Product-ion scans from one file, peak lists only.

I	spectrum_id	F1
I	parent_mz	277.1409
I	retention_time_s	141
|peak_mz|I(rel)|
|:---|:---|
|61.7054|565|
|62.7709|577|
|90.3790|603|
|125.7307|781|
|135.1166|806|
|187.6068|673|
|217.6976|2717|
|277.1417|9999|

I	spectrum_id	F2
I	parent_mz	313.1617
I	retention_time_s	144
|peak_mz|I(rel)|
|:---|:---|
|50.9656|416|
|56.9638|352|
|93.0815|377|
|108.9949|359|
|112.8632|383|
|128.9780|344|
|217.1041|825|
|237.0485|367|
|295.1397|3278|
|304.2510|347|
|313.1607|9999|

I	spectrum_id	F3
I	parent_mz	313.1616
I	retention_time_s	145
|peak_mz|I(rel)|
|:---|:---|
|220.1059|8549|
|231.3343|9999|

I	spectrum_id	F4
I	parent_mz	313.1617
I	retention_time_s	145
|peak_mz|I(rel)|
|:---|:---|
|220.1255|3501|
|277.1262|2917|
|295.1379|9999|
|305.9270|2314|

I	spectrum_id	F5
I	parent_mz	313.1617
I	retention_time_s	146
|peak_mz|I(rel)|
|:---|:---|
|90.0486|5805|
|220.1184|9999|
|277.1302|7416|
|295.1386|9604|

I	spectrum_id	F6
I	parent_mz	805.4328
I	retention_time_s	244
|peak_mz|I(rel)|
|:---|:---|
|185.0419|981|
|643.3804|9999|
|805.4326|6630|

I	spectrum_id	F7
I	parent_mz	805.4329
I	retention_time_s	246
|peak_mz|I(rel)|
|:---|:---|
|185.0421|453|
|304.2655|374|
|643.3804|9999|
|805.4333|6464|

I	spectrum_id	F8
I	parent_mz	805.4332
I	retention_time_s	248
|peak_mz|I(rel)|
|:---|:---|
|108.8559|1105|
|139.1249|1092|
|185.0427|1855|
|220.1071|2001|
|451.8844|1105|
|458.7096|1088|
|461.9113|1061|
|643.3810|9999|

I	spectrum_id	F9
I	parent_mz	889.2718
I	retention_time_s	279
|peak_mz|I(rel)|
|:---|:---|
|100.0734|874|
|141.0162|1586|
|213.0372|1382|
|220.1098|1736|
|264.1590|1113|
|322.0438|3335|
|390.1082|1728|
|427.1242|9999|
|715.9543|1168|

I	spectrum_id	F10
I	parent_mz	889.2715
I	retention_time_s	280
|peak_mz|I(rel)|
|:---|:---|
|76.8989|749|
|141.0155|1017|
|169.0477|1133|
|212.9253|750|
|213.0365|8866|
|269.0641|5175|
|283.7195|731|
|287.0726|1075|
|304.2503|1549|
|322.0453|745|
|359.0945|6479|
|390.1068|3554|
|391.1154|9999|
|427.1226|1417|
|446.3075|710|
|537.1753|1540|
|553.1645|4768|

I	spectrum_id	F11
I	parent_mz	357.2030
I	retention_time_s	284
|peak_mz|I(rel)|
|:---|:---|
|65.0076|143|
|201.0543|656|
|233.0585|230|
|265.0858|851|
|293.0820|826|
|297.1131|176|
|307.0966|1036|
|325.1071|355|
|357.2035|9999|

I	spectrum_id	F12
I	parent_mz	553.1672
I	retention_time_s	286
|peak_mz|I(rel)|
|:---|:---|
|195.1212|8178|
|220.1156|9999|
|522.6038|6830|
